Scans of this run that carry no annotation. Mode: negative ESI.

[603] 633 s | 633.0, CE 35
587.0	100.00
586.2	23.34
451.0	2.02

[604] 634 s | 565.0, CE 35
519.0	100.00
383.0	4.15
451.1	3.21

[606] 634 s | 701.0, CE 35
654.0	100.00
633.2	33.03
564.9	27.34
553.3	15.27
677.2	13.44
502.9	12.41
629.1	11.21
439.1	8.50
517.3	6.52
565.7	5.56
631.8	5.37
344.4	5.21
533.6	4.65
578.1	4.62

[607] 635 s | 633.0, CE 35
586.0	100.00
516.9	12.93
547.9	10.28
605.0	10.28
587.0	9.85
614.2	6.82
609.6	5.64
564.6	5.48
549.3	4.11
591.1	3.45
602.3	2.23
480.9	2.18
565.5	2.15

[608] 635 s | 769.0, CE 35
515.1	100.00
740.3	77.44
533.3	53.56
710.1	50.15
700.9	43.99
700.1	35.40
544.9	33.06
751.2	28.69
510.4	22.34
672.2	18.36
500.1	17.08
750.2	16.93
506.2	15.30
632.9	12.93

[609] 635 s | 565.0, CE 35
518.9	100.00
383.1	2.67

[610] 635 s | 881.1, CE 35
744.8	100.00
813.1	59.23
834.8	23.05
812.2	21.18
735.5	20.04
863.2	14.09
405.3	10.01
682.3	9.36
842.5	9.27
863.8	7.27
823.3	6.06
835.4	5.73
676.9	4.29
789.1	4.06

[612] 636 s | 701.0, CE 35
654.0	100.00
617.1	94.97
532.3	93.02
673.1	58.59
633.0	58.50
632.0	54.25
599.1	52.98
614.8	29.35
660.2	26.34
657.0	22.42
386.4	22.30
610.7	21.98
652.8	20.85
358.0	20.47

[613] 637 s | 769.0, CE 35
722.8	100.00
698.2	39.84
632.5	17.86
657.3	15.89
712.4	12.54
726.2	8.11
713.3	7.98
740.4	7.90
633.4	7.30
679.4	7.06
505.9	7.04
733.6	6.65
499.5	6.09
553.1	5.44

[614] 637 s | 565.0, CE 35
518.3	100.00
519.0	59.57
521.9	41.67
496.5	26.56
403.1	18.69
429.0	15.59
546.2	14.73
444.2	13.31
547.2	11.95
401.9	11.90
428.0	11.05
451.0	10.86
300.1	10.68
426.1	10.57

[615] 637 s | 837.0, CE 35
791.0	100.00
768.9	74.22
807.9	36.60
778.7	32.64
744.6	29.69
628.8	29.54
588.8	28.52
766.2	24.96
402.9	24.87
776.9	24.02
808.5	23.07
809.8	20.61
708.0	15.38
590.0	14.28

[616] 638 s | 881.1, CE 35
744.8	100.00
812.7	57.28
834.9	37.48
608.9	22.19
676.8	12.49
638.4	10.47
673.2	9.98
590.9	6.36
541.0	4.44
655.2	3.65
838.1	3.56
861.9	3.26
863.6	3.23
832.2	3.19

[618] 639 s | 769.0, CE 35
723.0	100.00
751.1	54.15
722.1	35.60
632.7	31.67
533.1	29.44
701.3	20.58
712.0	19.68
750.0	17.72
700.6	15.16
561.6	11.53
696.4	10.69
697.6	10.36
616.9	10.11
452.7	9.87

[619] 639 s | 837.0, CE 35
768.9	100.00
790.9	52.73
700.6	51.32
589.0	43.26
765.3	34.91
629.0	28.00
768.2	22.42
611.2	21.62
684.9	15.12
808.1	14.61
609.0	14.14
517.5	13.65
800.8	13.54
615.2	11.65

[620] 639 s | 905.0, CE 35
837.1	100.00
876.2	98.44
886.2	90.97
859.1	86.52
888.2	54.00
866.1	51.51
753.0	40.97
768.7	31.96
871.2	29.66
858.2	29.05
668.5	28.37
849.3	25.12
684.9	19.43
607.3	18.26

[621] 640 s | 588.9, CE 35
452.8	100.00
520.9	33.45
316.8	18.97
520.3	12.24
384.8	9.58
542.0	3.40
248.8	2.83
384.2	2.30

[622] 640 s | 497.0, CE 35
451.1	100.00
428.9	27.29
225.1	13.00
328.9	12.56
226.2	10.20
360.9	8.93
271.1	4.43
154.2	3.01
393.8	2.80
479.3	2.74
196.0	2.65
156.2	2.43
247.9	2.19
261.1	2.03

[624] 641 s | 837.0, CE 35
768.7	100.00
628.8	64.01
807.7	19.71
752.6	19.64
700.9	15.47
611.0	10.05
588.5	9.19
790.9	7.55
691.4	7.32
624.0	7.29
724.2	7.10
497.2	6.76
813.5	5.61
735.7	5.46

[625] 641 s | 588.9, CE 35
452.8	100.00
520.8	44.41
316.8	22.49
452.2	19.36
384.9	13.65
520.0	11.23
542.0	8.73
486.9	3.88
249.0	3.17
543.1	3.09
450.9	2.62

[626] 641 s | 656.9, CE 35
520.8	100.00
588.8	53.96
520.2	34.59
384.8	33.89
452.9	19.15
588.2	12.82
610.9	11.84
316.9	7.70
609.8	7.39
248.9	5.13

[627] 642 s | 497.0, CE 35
429.1	100.00
451.0	63.18
479.2	31.69
328.9	25.20
225.1	17.08
226.1	12.74
451.9	12.18
271.0	10.06
406.9	9.68
413.0	8.54
218.0	6.50
435.4	3.36
361.3	3.19
227.1	3.05

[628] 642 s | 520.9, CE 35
384.2	100.00
452.0	88.67
385.0	61.67
453.0	41.77
383.3	40.01
474.1	24.98
503.0	21.69
316.4	15.17
315.2	13.76
492.2	11.11
497.6	10.69
249.0	8.97
445.2	7.76
491.2	6.73

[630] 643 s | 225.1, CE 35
154.0	100.00
163.0	33.25
207.0	6.48
181.1	5.26
88.0	3.95
110.1	3.85

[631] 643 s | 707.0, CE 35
638.9	100.00
660.2	15.36
622.7	8.53
690.1	7.61
538.8	7.02
658.1	5.23
678.1	5.00
565.0	4.42
570.7	4.09
539.6	3.73
631.9	3.54
602.8	3.36
546.8	3.35
684.0	3.26

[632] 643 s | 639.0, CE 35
593.0	100.00
570.9	4.75
554.8	4.36

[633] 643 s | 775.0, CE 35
728.8	100.00
706.9	55.18
549.2	12.21
548.6	5.83
638.5	5.39
606.9	5.19
751.6	4.87
690.6	4.39
547.3	4.30
656.0	2.96
758.0	2.92
691.2	2.75
622.7	2.55
592.9	2.23

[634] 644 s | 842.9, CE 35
774.7	100.00
796.8	76.90
706.9	29.57
758.7	17.36
713.2	12.62
728.9	8.84
800.9	8.41
675.2	7.57
808.9	6.80
819.4	5.33
638.7	4.74
757.1	4.50
704.8	4.13
653.7	3.86

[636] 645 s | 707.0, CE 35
638.9	100.00
622.8	12.48
538.8	9.72
660.2	8.94
609.2	8.55
548.9	6.93
677.8	5.86
662.6	5.02
678.7	4.57
458.9	3.27
689.9	3.20
526.8	2.93
689.2	2.91
661.4	2.74

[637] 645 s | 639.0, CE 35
570.9	100.00
554.8	36.21
471.0	27.32
390.1	24.95
389.1	24.77
622.2	17.49
621.3	13.13
391.2	10.38
518.7	9.77
609.5	9.50
620.6	6.71
540.6	5.34
463.1	4.15
524.1	3.98

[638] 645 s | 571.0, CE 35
525.0	100.00

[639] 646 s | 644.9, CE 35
418.9	100.00
546.9	33.03
599.1	26.76
576.9	22.42
560.9	19.46
524.9	9.70
603.9	9.28
603.0	9.10
545.0	8.29
523.0	6.53
503.7	5.46
564.8	5.21
627.0	5.09
483.1	4.64

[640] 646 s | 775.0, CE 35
706.9	100.00
728.9	95.02
549.1	31.59
606.8	14.78
639.0	12.37
622.8	11.79
548.1	11.06
733.0	7.21
690.9	6.84
663.5	5.94
546.8	4.80
751.8	4.71
661.1	4.17
538.9	4.14

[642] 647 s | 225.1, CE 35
154.1	100.00
163.0	33.81
207.1	7.20
109.9	4.23
181.1	3.38
87.9	3.09

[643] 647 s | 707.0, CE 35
638.9	100.00
622.7	24.93
538.9	16.63
442.9	12.47
660.3	12.43
609.2	9.97
571.1	8.67
562.9	7.43
564.8	5.86
595.0	5.38
706.8	5.21
480.8	4.56
689.1	4.23
678.0	4.17

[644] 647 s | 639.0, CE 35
571.0	100.00
391.0	59.33
390.1	58.79
471.0	49.00
554.7	48.66
389.0	47.09
621.2	20.25
622.1	12.76
503.4	7.04
567.3	6.47
463.1	5.49
360.9	5.26
613.0	4.54
610.0	4.53

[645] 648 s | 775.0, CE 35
728.9	100.00
706.9	76.51
549.0	25.90
690.6	15.62
638.9	11.22
606.8	5.79
547.0	4.60
548.0	4.50
703.0	3.08
751.5	3.01
752.1	2.73
622.7	2.70
570.9	2.66
747.2	2.00

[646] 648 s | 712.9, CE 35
544.8	100.00
644.7	46.95
628.8	20.03
514.0	12.65
694.9	11.51
482.3	10.93
569.0	7.92
547.2	7.68
686.1	7.10
667.2	6.76
369.3	4.70
460.1	4.65
644.1	4.10
571.3	2.81

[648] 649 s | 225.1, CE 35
154.0	100.00
163.1	33.59
207.1	8.03
181.1	5.29
110.0	3.61
87.9	3.49

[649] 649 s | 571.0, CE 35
525.0	100.00

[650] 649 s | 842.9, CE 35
774.8	100.00
825.0	44.60
758.6	28.32
675.0	26.17
796.3	22.94
797.1	18.68
638.8	14.42
707.0	11.09
615.5	9.74
809.0	8.03
616.2	7.43
826.1	6.48
701.3	5.81
690.6	5.18

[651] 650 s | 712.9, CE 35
544.8	100.00
644.8	49.44
514.1	41.28
696.1	38.89
666.9	18.59
570.7	18.53
536.0	16.16
628.9	16.04
712.7	11.58
571.9	11.11
684.1	10.87
645.9	10.43
679.4	9.81
666.1	9.75

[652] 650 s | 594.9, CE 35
526.7	100.00
458.9	39.82
390.9	6.19
549.1	2.28

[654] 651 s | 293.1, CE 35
225.1	100.00

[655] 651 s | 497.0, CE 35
479.1	100.00
428.8	95.21
413.0	45.73
247.3	41.38
451.1	40.06
492.7	39.92
329.1	39.87
360.1	35.60
226.2	33.64
467.5	33.64
225.1	27.98
351.2	19.45
261.1	18.36
164.2	16.09

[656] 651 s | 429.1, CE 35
383.2	100.00
260.9	47.05
345.0	22.66
361.1	18.82
230.1	11.11
412.0	8.54
358.4	7.39
293.1	6.91
186.0	5.04
411.1	4.22
405.9	4.10
370.2	3.14
347.0	2.79
212.3	2.35

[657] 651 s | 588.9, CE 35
452.7	100.00
520.9	63.92
452.0	28.03
520.0	25.17
316.9	19.36
571.1	11.30
385.0	10.25
542.9	9.30
541.9	8.77
529.0	7.15
451.1	6.60
490.2	4.64
248.9	4.05
506.1	3.24

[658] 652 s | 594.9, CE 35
526.6	100.00
458.8	40.36
390.9	5.72
566.0	2.53
346.2	2.29

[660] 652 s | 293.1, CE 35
225.1	100.00

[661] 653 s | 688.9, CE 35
642.8	100.00
620.9	86.28
522.8	82.57
552.8	35.91
582.5	33.42
616.8	11.55
548.9	11.49
628.8	8.69
604.5	7.38
480.7	6.51
575.1	5.20
646.9	3.88
619.0	3.51
624.5	3.42

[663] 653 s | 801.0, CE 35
757.9	100.00
541.1	52.83
665.1	37.06
741.1	30.40
528.8	14.36
662.5	10.99
687.1	7.82
755.2	6.73

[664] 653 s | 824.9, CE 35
778.8	100.00
644.1	75.29
645.1	63.13
463.0	52.00
643.1	43.97
764.9	41.87
757.0	41.46
756.4	29.98
688.9	29.10
704.9	22.39
464.1	20.39
542.2	17.92
465.1	14.33
662.9	13.67

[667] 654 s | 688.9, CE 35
522.9	100.00
552.8	63.48
582.7	45.21
620.8	45.00
642.5	44.68
643.1	25.85
548.9	14.29
665.4	9.93
480.9	8.89
616.8	6.67
624.7	4.85
604.9	3.68
371.2	3.38
574.3	3.06

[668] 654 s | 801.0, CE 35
541.1	100.00
732.7	20.98
754.8	16.44
361.0	9.41
634.9	7.59
664.8	7.54
784.1	4.09
741.1	4.03
771.9	3.94
621.1	2.54
528.5	2.18
638.7	2.06
777.9	2.04

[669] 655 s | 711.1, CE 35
643.1	100.00
670.0	57.03
693.8	49.93
624.9	40.38
627.9	37.43
649.8	20.51
629.8	18.65
665.0	18.18
607.6	17.42
602.1	16.32
691.9	15.23
692.8	14.45
687.7	13.99
371.1	13.51

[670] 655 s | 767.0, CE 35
720.8	100.00
699.0	71.44
660.9	39.50
683.0	29.64
706.7	25.49
743.9	24.29
631.1	18.87
683.7	18.14
652.7	13.02
719.5	12.02
518.4	11.71
749.3	10.21
752.7	10.13
505.2	8.24

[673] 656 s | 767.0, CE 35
720.9	100.00
683.0	30.62
699.0	19.98
749.0	17.10
660.9	13.56
706.1	6.63
629.8	6.60
597.2	5.97
605.0	4.49
706.9	4.44
713.8	4.37
697.8	4.31
631.3	3.99
541.1	3.94

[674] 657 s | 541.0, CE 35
361.0	100.00
259.1	22.20
198.9	8.42
495.3	4.39
343.0	4.05
216.9	3.65
481.1	2.60
271.0	2.48
241.0	2.29
301.1	2.06

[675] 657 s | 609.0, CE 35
549.0	100.00
505.9	83.35
525.0	60.01
541.0	58.25
506.9	35.94
473.1	33.08
587.0	29.32
540.1	25.29
591.9	24.79
585.6	20.32
562.9	19.62
400.6	17.93
548.4	17.47
447.5	15.86

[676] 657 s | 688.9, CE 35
620.8	100.00
616.8	34.42
670.8	19.20
629.0	15.19
552.9	14.98
548.9	14.77
648.0	10.59
627.1	10.10
642.9	9.74
481.2	9.13
444.9	8.41
605.2	8.07
528.9	5.45
602.9	5.31

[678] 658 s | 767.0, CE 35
720.9	100.00
698.9	31.76
683.0	26.68
660.5	19.34
706.3	15.89
749.0	14.39
743.8	13.06
600.9	11.41
541.4	6.60
663.9	6.21
661.1	6.15
585.7	5.81
747.6	4.78
604.0	4.58

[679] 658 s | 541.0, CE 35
361.0	100.00
259.1	23.08
198.9	6.39
495.2	5.56
217.0	5.28
343.0	4.21
481.1	3.42
241.1	3.23
301.0	2.95
379.0	2.67
473.2	2.01

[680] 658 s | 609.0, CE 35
563.0	100.00
548.9	47.97
541.0	37.74
591.1	21.37
592.0	16.72
525.2	16.31
585.6	9.86
494.9	9.68
587.1	7.54
506.9	7.31
489.1	7.04
517.3	6.82
506.0	6.71
473.2	6.62

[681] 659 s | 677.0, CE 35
631.0	100.00
608.9	60.55
541.1	46.58
412.9	38.55
575.0	26.29
592.9	25.12
379.1	23.72
417.1	23.36
496.9	22.60
659.8	20.12
638.0	19.64
619.9	14.23
334.8	8.87
648.0	8.81

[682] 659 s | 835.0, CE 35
775.0	100.00
789.0	63.57
767.0	42.80
654.6	41.16
774.2	39.77
704.9	37.87
743.9	30.18
811.9	26.76
787.8	26.59
806.1	24.82
746.8	23.07
570.9	21.70
541.2	21.56
259.1	21.26

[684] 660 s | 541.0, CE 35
361.0	100.00
259.0	24.78
198.9	8.91
495.2	4.30
343.0	4.02
216.9	3.20
523.0	2.72
300.9	2.60
379.0	2.57
241.0	2.46

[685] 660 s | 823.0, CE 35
643.0	100.00
463.0	60.79
541.2	22.36
361.1	5.20
300.9	4.67
763.0	3.70
319.0	3.25
259.1	2.07
583.1	2.05

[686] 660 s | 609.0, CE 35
563.0	100.00
517.4	8.36
585.4	8.25
555.3	6.04
473.1	4.68
578.9	3.48
540.1	3.45
591.0	2.33
506.5	2.05

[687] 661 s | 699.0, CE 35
652.9	100.00
592.7	72.12
532.9	22.30
562.8	14.53
519.1	5.82
638.8	5.36
225.1	4.84
615.0	3.86
668.2	3.81
626.8	3.38
631.0	3.33
578.6	3.15
472.6	2.37

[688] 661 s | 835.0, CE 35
766.8	100.00
788.9	60.60
774.7	49.66
655.0	32.50
751.0	29.66
752.7	24.93
714.1	19.01
672.0	17.05
489.0	13.31
538.9	12.32
804.5	12.27
654.1	11.40
259.1	10.63
816.8	9.58

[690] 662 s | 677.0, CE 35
608.8	100.00
616.7	69.78
496.9	44.21
648.0	42.19
631.1	39.23
659.0	20.62
676.9	17.10
660.4	15.59
335.0	14.54
640.8	11.51
593.1	11.50
604.6	10.50
379.1	10.31
339.0	10.30

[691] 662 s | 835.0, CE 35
788.8	100.00
766.6	43.53
654.9	34.08
714.9	27.69
743.0	25.46
811.9	24.12
672.7	22.52
259.2	21.89
767.2	21.68
775.0	21.24
792.0	18.91
762.8	18.55
797.0	14.16
609.3	13.78

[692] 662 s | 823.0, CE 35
643.0	100.00
463.0	47.31
541.3	8.17
763.0	3.79
481.1	3.69
445.0	3.37
738.3	3.35
806.1	3.01
300.8	2.56
361.0	2.55
259.0	2.51
751.0	2.47
319.0	2.10
780.2	2.04

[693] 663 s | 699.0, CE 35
653.0	100.00
592.9	66.36
518.9	46.31
532.9	36.23
638.7	25.66
578.7	14.70
225.2	12.82
416.7	12.52
681.1	12.41
656.9	10.08
615.1	9.97
501.1	8.90
562.9	8.44
527.3	8.08

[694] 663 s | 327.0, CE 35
280.9	100.00
259.0	40.31
221.0	13.23
250.9	4.44
191.1	2.02

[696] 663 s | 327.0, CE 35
281.0	100.00
259.1	27.47
220.8	11.40

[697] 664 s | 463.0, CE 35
445.3	100.00
389.1	56.25
419.9	38.26
318.9	36.38
438.1	36.01
371.1	33.30
395.1	29.86
391.2	24.71
444.6	19.80
225.1	17.86
300.8	17.64
182.0	16.96
393.8	16.85
416.1	15.05

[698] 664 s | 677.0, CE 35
616.8	100.00
609.0	52.59
659.9	30.37
659.1	26.83
497.1	20.18
631.0	10.74
628.5	10.53
579.2	9.68
648.0	9.41
593.0	8.73
584.9	8.18
622.0	7.97
541.2	7.81
634.5	5.72

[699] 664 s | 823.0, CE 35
643.0	100.00
754.8	40.60
777.1	33.37
805.8	30.96
776.4	20.90
463.1	19.36
753.0	16.15
541.1	15.44
738.9	13.65
771.0	12.56
804.8	12.10
768.1	8.69
722.0	6.89
361.1	5.44

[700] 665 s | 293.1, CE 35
225.1	100.00

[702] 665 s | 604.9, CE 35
587.0	100.00
536.7	63.43
513.2	59.38
544.8	41.58
538.4	33.86
486.8	25.76
559.0	23.07
567.9	15.82
560.0	15.65
520.6	15.30
575.0	12.19
525.1	11.34
585.8	10.05
503.0	9.29

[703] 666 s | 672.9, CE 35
654.9	100.00
672.8	39.28
656.1	27.56
637.0	17.42
638.0	5.46
626.3	3.49
644.0	3.28
605.2	2.28
570.7	2.14

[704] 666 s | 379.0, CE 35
259.0	100.00
361.0	49.78
198.9	47.83
217.0	24.80
310.9	13.90
319.0	10.60
289.0	5.67
343.0	2.67

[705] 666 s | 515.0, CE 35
446.9	100.00
497.0	35.40
468.9	16.04
464.8	15.11
496.1	10.69
498.1	9.93
474.9	9.77
455.0	7.31
487.2	5.85
341.1	4.91
467.1	2.43
463.0	2.10
431.1	2.07
488.9	2.01

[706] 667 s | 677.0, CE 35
608.8	100.00
659.0	82.91
526.9	72.12
616.9	59.67
668.9	32.93
630.9	31.10
648.0	25.85
668.1	23.44
544.9	21.63
593.0	15.11
478.1	14.00
560.8	9.63
634.2	9.43
522.8	8.06

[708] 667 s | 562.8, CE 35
545.0	100.00
526.8	7.69
495.0	5.97
508.9	4.10
460.5	3.39
543.9	3.28
479.3	3.15

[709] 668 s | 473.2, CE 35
225.1	100.00
427.0	13.00
454.9	11.47
154.0	9.62

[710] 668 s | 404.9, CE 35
387.1	100.00
358.8	76.27
344.9	64.89
334.0	63.77
227.1	41.80
376.2	9.67
226.2	8.98
329.1	7.30
337.0	6.23
310.9	6.07
306.3	5.60
366.0	5.43
387.8	4.98
273.0	3.95

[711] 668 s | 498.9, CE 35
319.0	100.00
481.0	77.98
301.0	25.85
259.1	9.25
463.1	6.02
415.0	2.52
337.0	2.49
379.1	2.38

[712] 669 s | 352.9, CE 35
306.9	100.00
334.8	16.02

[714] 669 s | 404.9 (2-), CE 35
358.9	100.00
344.7	2.79
386.9	2.41

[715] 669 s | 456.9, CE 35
438.9	100.00
420.9	31.88
389.1	6.24
358.9	2.02

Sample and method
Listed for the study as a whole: food metagenome, blank sample
Mass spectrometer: LTQ-FT (Thermo Fisher Scientific)
Run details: food: Pork hum; organism: food metagenome
Project: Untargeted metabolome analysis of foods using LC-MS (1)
